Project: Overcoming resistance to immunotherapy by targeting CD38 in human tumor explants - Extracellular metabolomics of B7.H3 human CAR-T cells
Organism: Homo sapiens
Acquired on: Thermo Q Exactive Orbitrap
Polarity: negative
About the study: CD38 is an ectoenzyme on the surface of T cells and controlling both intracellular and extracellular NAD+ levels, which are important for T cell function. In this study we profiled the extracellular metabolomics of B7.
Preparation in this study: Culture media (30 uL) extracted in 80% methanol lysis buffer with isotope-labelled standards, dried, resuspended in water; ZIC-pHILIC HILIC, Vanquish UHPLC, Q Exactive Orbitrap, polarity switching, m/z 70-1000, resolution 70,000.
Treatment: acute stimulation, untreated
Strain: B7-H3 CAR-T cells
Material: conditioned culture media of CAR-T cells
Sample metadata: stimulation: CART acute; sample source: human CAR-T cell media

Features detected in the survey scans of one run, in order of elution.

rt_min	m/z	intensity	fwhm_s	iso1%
17.67	886.727	9.3e5	16	-
17.67	167.960	9.2e5	37	-
17.67	82.087	8.7e5	22	-
17.67	468.854	8.3e5	30	-
17.67	780.751	8.1e5	13	-
17.67	643.797	7.7e5	23	-
17.67	82.085	7.1e5	25	-
17.67	85.752	6.2e5	25	-
17.67	162.904	6.0e5	31	-
17.67	97.524	5.0e5	15	-
17.67	228.838	4.8e5	21	-
17.67	97.526	3.9e5	14	-
17.67	98.024	3.4e5	8	-
17.69	817.399	2.6e6	7	-
17.69	873.715	2.1e6	14	79
17.69	454.350	1.8e6	8	51
17.69	296.918	1.6e6	31	-
17.69	335.397	1.4e6	27	-
17.69	162.965	1.4e6	34	-
17.69	188.956	1.3e6	15	-
17.69	684.109	1.3e6	18	-
17.69	732.761	1.3e6	19	-
17.69	739.428	1.2e6	18	-
17.69	73.977	1.0e6	18	-
17.69	162.969	1.0e6	32	-
17.69	245.958	8.6e5	11	-
17.69	434.855	7.4e5	16	-
17.69	814.237	7.3e5	16	-
17.69	865.724	6.9e5	15	-
17.69	830.737	6.5e5	16	-
17.69	674.798	6.4e5	16	-
17.69	527.829	6.4e5	23	-
17.69	91.740	4.4e5	27	-
17.71	719.096	2.3e6	18	85
17.71	767.750	2.3e6	16	-
17.71	162.967	2.2e6	37	-
17.71	334.916	1.7e6	29	-
17.71	271.937	1.7e6	18	-
17.71	205.965	1.6e6	17	-
17.71	919.700	1.3e6	16	-
17.71	310.934	1.2e6	29	-
17.71	590.813	1.1e6	25	-
17.71	759.760	1.1e6	13	-
17.71	377.901	9.5e5	15	-
17.71	207.953	8.8e5	19	-
17.71	392.854	8.3e5	15	-
17.71	286.890	8.0e5	32	-
17.71	373.884	7.3e5	9	-
17.71	761.256	6.9e5	17	-
17.71	711.435	6.8e5	16	-
17.71	867.220	5.6e5	19	-
17.71	87.972	5.6e5	23	-
17.71	93.859	4.5e5	22	-
17.71	262.918	3.4e5	10	-
17.73	296.907	2.5e6	29	-
17.73	898.208	2.5e6	15	-
17.73	134.973	2.3e6	36	-
17.73	277.924	1.9e6	29	-
17.73	303.908	1.9e6	27	-
17.73	311.929	1.8e6	15	-
17.73	156.955	1.7e6	25	-
17.73	803.405	1.5e6	16	-
17.73	984.175	1.4e6	15	-
17.73	270.942	1.4e6	29	-
17.73	161.976	1.2e6	11	-
17.73	966.682	1.0e6	7	-
17.73	384.875	8.2e5	29	-
17.73	347.863	7.9e5	26	-
17.73	705.772	7.5e5	21	-
17.73	417.893	7.3e5	10	-
17.73	100.218	5.5e5	27	-
17.73	489.852	4.5e5	18	-
17.75	803.070	2.1e6	19	-
17.75	754.419	1.8e6	21	88
17.75	376.906	1.4e6	26	-
17.75	909.035	1.3e6	19	-
17.75	171.960	1.2e6	26	-
17.75	73.978	1.1e6	21	-
17.75	354.891	1.1e6	19	-
17.75	70.313	1.0e6	23	-
17.75	909.370	1.0e6	14	-
17.75	416.898	1.0e6	25	-
17.75	76.200	1.0e6	22	-
17.75	972.683	9.8e5	21	-
17.75	449.859	9.8e5	16	-
17.75	923.362	8.7e5	10	-
17.75	803.743	7.5e5	14	-
17.75	944.691	7.3e5	14	-
17.75	85.750	6.6e5	22	-
17.75	168.961	5.2e5	29	-
17.75	211.952	5.1e5	36	-
17.75	99.746	3.7e5	17	-
17.77	866.719	2.8e6	21	-
17.77	580.311	2.6e6	24	-
17.77	614.801	2.4e6	26	-
17.77	878.211	2.3e6	19	-
17.77	601.804	2.3e6	22	-
17.77	508.834	2.0e6	29	-
17.77	838.394	2.0e6	13	-
17.77	124.001	1.8e6	37	-
17.77	256.926	1.8e6	30	-
17.77	548.827	1.7e6	26	-
17.77	648.118	1.5e6	16	-
17.77	895.704	1.4e6	17	-
17.77	780.761	1.4e6	15	-
17.77	100.001	1.2e6	18	-
17.77	183.983	1.2e6	24	-
17.77	387.878	1.1e6	19	-
17.77	833.743	1.1e6	9	-
17.77	708.273	9.0e5	8	-
17.77	752.765	8.9e5	15	-
17.77	87.974	7.0e5	21	-
17.77	769.773	6.1e5	24	-
17.77	858.728	5.1e5	16	-
17.77	99.748	4.4e5	15	-
17.77	83.725	4.2e5	27	-
17.78	162.953	2.3e6	30	-
17.78	270.928	2.2e6	30	-
17.78	228.919	2.1e6	30	-
17.78	749.764	2.0e6	17	-
17.78	389.876	1.7e6	16	-
17.78	697.107	1.4e6	17	-
17.78	527.328	1.4e6	16	-
17.78	420.863	1.3e6	7	-
17.78	917.700	9.9e5	19	-
17.78	103.413	9.6e5	24	-
17.78	185.971	8.0e5	32	-
17.78	369.385	7.2e5	10	-
17.78	697.440	6.6e5	8	-
17.78	793.245	6.2e5	8	-
17.78	96.977	5.5e5	175	-
17.80	931.191	1.9e6	22	-
17.80	979.344	1.4e6	22	-
17.80	855.729	1.2e6	24	-
17.80	655.289	1.1e6	24	-
17.80	76.198	8.3e5	21	-
17.80	102.990	8.3e5	40	-
17.80	811.737	8.2e5	7	-
17.80	228.916	8.1e5	11	-
17.80	70.311	7.8e5	25	-
17.80	614.301	7.4e5	16	-
17.80	901.380	6.4e5	21	-
17.80	774.751	5.8e5	10	-
17.80	168.973	4.4e5	22	-
17.82	813.736	1.9e6	22	-
17.82	878.711	1.5e6	26	-
17.82	165.973	8.5e5	22	-
17.82	124.971	7.4e5	37	-
17.82	185.975	4.4e5	21	-
17.82	372.892	4.3e5	13	-
17.84	294.920	1.5e6	9	-
17.84	715.757	4.7e5	11	-
17.86	162.954	1.8e6	16	-
17.86	392.854	3.0e5	9	-
17.88	190.954	1.8e6	33	-
17.88	931.358	1.0e6	26	-
17.88	482.870	7.0e5	29	-
17.88	229.023	4.0e5	29	-
17.88	727.780	3.5e5	6	-
17.88	141.981	3.4e5	15	-
17.90	808.060	7.9e5	9	-
17.90	780.233	5.5e5	8	66
17.90	242.944	5.1e5	23	-
17.90	162.937	2.9e5	9	-
17.92	688.765	9.3e5	10	-
17.92	991.660	4.9e5	7	-
17.94	587.797	2.1e6	11	27
17.94	852.713	1.6e6	13	-
17.94	724.086	9.8e5	7	-
17.94	794.730	8.8e5	5	-
17.94	958.679	7.9e5	11	-
17.94	747.247	7.0e5	9	97
17.94	843.385	6.7e5	5	-
17.94	228.946	6.4e5	9	-
17.94	833.214	5.7e5	6	-
17.94	737.417	5.0e5	6	-
17.94	813.386	3.7e5	7	-
17.94	966.665	3.3e5	7	-
17.96	779.732	1.9e6	9	19
17.96	799.728	1.8e6	7	-
17.96	885.697	1.8e6	6	-
17.96	832.712	1.4e6	9	-
17.96	905.692	1.2e6	9	-
17.96	662.775	1.1e6	8	-
17.96	938.676	8.1e5	7	-
17.96	100.982	4.1e5	8	-
17.96	462.337	2.8e5	7	-
17.98	461.836	2.2e6	9	-
17.98	123.970	9.9e5	9	-
17.98	674.269	9.1e5	9	79
17.98	860.699	9.0e5	6	-
17.98	641.282	8.3e5	8	85
17.98	621.286	7.1e5	10	119
17.98	694.265	6.1e5	7	-
17.98	588.298	4.2e5	6	-
17.98	818.717	3.8e5	6	-
17.98	776.728	3.3e5	8	-
17.98	921.667	3.0e5	6	-
17.99	648.767	1.9e6	8	29
17.99	409.356	1.8e6	8	-
17.99	787.718	1.5e6	7	-
17.99	356.374	1.0e6	9	-
17.99	893.682	8.9e5	6	-
17.99	924.682	8.2e5	6	-
17.99	670.762	7.7e5	7	-
17.99	880.693	6.3e5	7	-
17.99	774.728	4.8e5	10	-
17.99	727.250	4.7e5	8	110
17.99	649.267	3.8e5	5	-
17.99	629.273	3.8e5	5	-
17.99	84.990	3.4e5	7	-
17.99	514.818	2.9e5	7	-
18.01	342.882	2.1e6	9	-
18.01	681.754	2.0e6	8	37
18.01	668.763	1.8e6	8	-
18.01	701.750	1.8e6	8	-
18.01	595.783	1.4e6	7	17
18.01	754.734	1.4e6	6	-
18.01	807.715	1.1e6	6	-
18.01	376.370	9.8e5	9	-
18.01	534.814	9.7e5	10	-
18.01	364.858	9.0e5	8	-
18.01	762.720	8.9e5	6	45
18.01	568.302	6.3e5	9	-
18.01	682.256	5.8e5	5	131
18.01	542.801	4.4e5	5	-
18.01	606.787	4.1e5	9	-
18.01	496.826	4.0e5	7	-
18.01	790.703	4.0e5	8	-
18.01	896.669	3.8e5	7	-
18.01	262.916	3.0e5	10	-
18.01	81.015	2.6e5	9	-
18.03	856.675	2.8e6	7	-
18.03	636.758	2.2e6	6	26
18.03	575.788	2.1e6	7	-
18.03	500.823	1.7e6	11	-
18.03	962.640	1.7e6	8	-
18.03	656.753	1.6e6	7	-
18.03	469.823	1.6e6	7	24
18.03	603.770	1.4e6	6	27
18.03	742.722	1.4e6	5	-
18.03	709.737	1.2e6	7	-
18.03	583.774	1.2e6	7	27
18.03	664.741	8.2e5	7	41
18.03	232.924	8.1e5	18	-
18.03	803.692	6.4e5	5	-
18.03	795.705	6.4e5	6	-
18.03	815.702	5.6e5	6	-
18.03	364.361	5.5e5	9	-
18.03	823.689	5.0e5	5	-
18.03	858.675	5.0e5	7	-
18.03	940.658	4.0e5	6	-
18.03	637.259	3.7e5	6	-
18.03	293.898	3.3e5	10	-
18.03	876.673	3.0e5	5	-
18.05	750.711	2.4e6	8	22
18.05	328.887	1.8e6	13	-
18.05	689.741	1.5e6	7	22
18.05	391.842	1.2e6	9	36
18.05	697.727	1.0e6	8	-
18.05	302.890	8.8e5	11	-
18.05	611.759	8.6e5	7	38
18.05	717.723	8.5e5	6	-
18.05	978.613	8.4e5	7	-
18.05	417.343	7.6e5	8	-
18.05	770.707	7.5e5	5	-
18.05	394.859	6.0e5	6	-
18.05	286.896	4.6e5	9	-
18.05	811.679	4.6e5	5	-
18.05	218.926	3.9e5	14	-
18.05	550.787	3.6e5	8	-
18.05	702.711	3.4e5	8	-
18.05	620.745	3.4e5	6	-
18.05	622.763	3.1e5	7	-
18.05	686.738	3.1e5	6	-
18.05	912.641	3.0e5	7	-
18.05	558.776	2.5e5	10	-
18.07	288.895	2.3e6	14	-
18.07	766.685	1.6e6	8	20
18.07	872.649	1.4e6	7	16
18.07	477.810	1.1e6	9	18
18.07	591.761	1.1e6	7	26
18.07	684.738	1.0e6	9	-
18.07	705.715	7.3e5	6	43
18.07	599.748	5.2e5	8	-
18.07	425.330	4.6e5	8	-
18.07	758.699	3.5e5	8	-
18.07	266.928	3.4e5	13	-
18.07	286.915	3.3e5	8	-
18.07	372.877	2.9e5	9	-
18.09	660.718	2.4e6	8	18
18.09	371.846	2.4e6	9	23
18.09	594.746	2.0e6	9	9
18.09	516.797	1.3e6	12	-
18.09	485.797	1.2e6	8	32
18.09	700.713	1.0e6	9	-
18.09	782.659	1.0e6	9	-
18.09	888.623	9.0e5	8	-
18.09	493.784	7.2e5	9	-
18.09	672.727	6.7e5	8	38
18.09	652.731	6.7e5	8	51
18.09	680.717	5.2e5	8	52
18.09	725.711	5.0e5	8	-
18.09	778.694	4.9e5	7	-
18.09	312.893	3.9e5	9	-
18.09	272.900	3.9e5	11	-
18.09	994.587	3.7e5	9	-
18.09	806.676	3.3e5	9	-
18.09	733.698	3.3e5	7	-
18.09	566.762	3.2e5	7	-
18.09	378.864	2.8e5	13	-
18.09	518.795	2.6e5	7	-
18.11	222.923	1.7e6	15	-
18.11	379.833	1.0e6	8	24
18.11	161.957	9.4e5	16	-
18.11	410.833	5.4e5	10	-
18.11	716.686	4.9e5	9	-
18.11	627.732	4.8e5	7	47
18.11	202.939	4.2e5	17	-
18.11	534.768	3.7e5	6	-
18.11	358.856	3.4e5	7	-
18.11	774.671	3.4e5	6	-
18.11	890.622	3.3e5	7	-
18.11	721.689	3.3e5	8	-
18.11	244.916	3.2e5	7	-
18.11	784.657	3.1e5	7	-
18.11	388.851	3.1e5	14	-
18.13	304.869	1.5e6	16	-
18.13	532.770	1.4e6	10	-
18.13	440.802	1.3e6	10	44
18.13	300.871	8.7e5	13	-
18.13	556.752	8.1e5	12	-
18.13	344.862	7.6e5	13	-
18.13	619.746	6.8e5	8	-
18.13	399.829	6.0e5	10	-
18.13	668.706	4.4e5	8	-
18.13	654.710	4.3e5	10	-
18.13	638.737	3.8e5	10	-
18.13	713.702	3.8e5	6	-
18.13	732.659	3.2e5	9	-
18.13	741.685	2.9e5	10	-
18.13	206.928	2.7e5	15	-
18.13	220.944	2.6e5	13	-
18.15	570.727	2.0e6	12	-
18.15	504.755	2.0e6	14	5
18.15	72.969	1.9e6	9	-
18.15	676.694	1.3e6	9	18
18.15	610.721	1.0e6	12	-
18.15	548.744	9.8e5	12	-
18.15	221.890	7.0e5	16	-
18.15	572.726	5.9e5	12	-
18.15	607.735	4.7e5	8	61
18.15	615.724	4.7e5	8	61
18.15	626.695	4.3e5	13	-
18.15	509.757	4.3e5	8	51
18.15	669.705	4.0e5	8	-
18.15	387.820	4.0e5	9	-
18.15	920.569	3.6e5	9	-
18.15	494.783	3.3e5	8	-
18.15	204.905	3.1e5	7	-
18.15	177.931	3.0e5	14	-
18.15	306.867	2.8e5	12	-
18.15	502.770	2.5e5	8	-
18.17	141.973	7.2e5	24	-
18.17	798.632	5.7e5	9	27
18.17	904.597	5.3e5	9	-
18.17	238.897	4.8e5	16	-
18.17	501.771	4.6e5	10	-
18.17	814.606	3.7e5	14	-
18.17	612.720	3.2e5	10	-
18.17	588.700	3.1e5	16	-
18.19	586.701	8.4e5	15	-
18.19	184.929	8.1e5	18	-
18.19	119.001	5.8e5	19	-
18.19	692.668	5.6e5	13	29
18.19	426.807	5.4e5	13	-
18.19	196.906	5.3e5	15	-
18.19	456.776	3.0e5	14	-
18.19	322.841	2.9e5	15	-
18.21	398.791	2.9e6	15	7
18.21	358.799	2.6e6	15	-
18.21	72.970	2.5e6	14	-
18.21	520.729	8.0e5	13	-
18.21	162.947	6.7e5	23	-
18.21	200.903	5.4e5	19	-
18.21	564.720	4.8e5	14	-
18.21	442.781	4.4e5	15	-
18.21	282.887	4.3e5	15	-
18.21	404.825	3.7e5	14	-
18.21	670.684	3.5e5	13	-
18.21	420.799	3.3e5	13	-
18.21	522.727	3.2e5	13	-
18.21	360.835	2.7e5	16	-
18.21	298.861	2.5e5	13	-
18.23	154.915	1.6e6	20	-
18.23	320.843	1.2e6	15	-
18.23	216.915	7.9e5	20	-
18.23	336.817	5.5e5	14	-
18.23	708.641	3.1e5	16	41
18.24	360.797	7.1e5	16	-
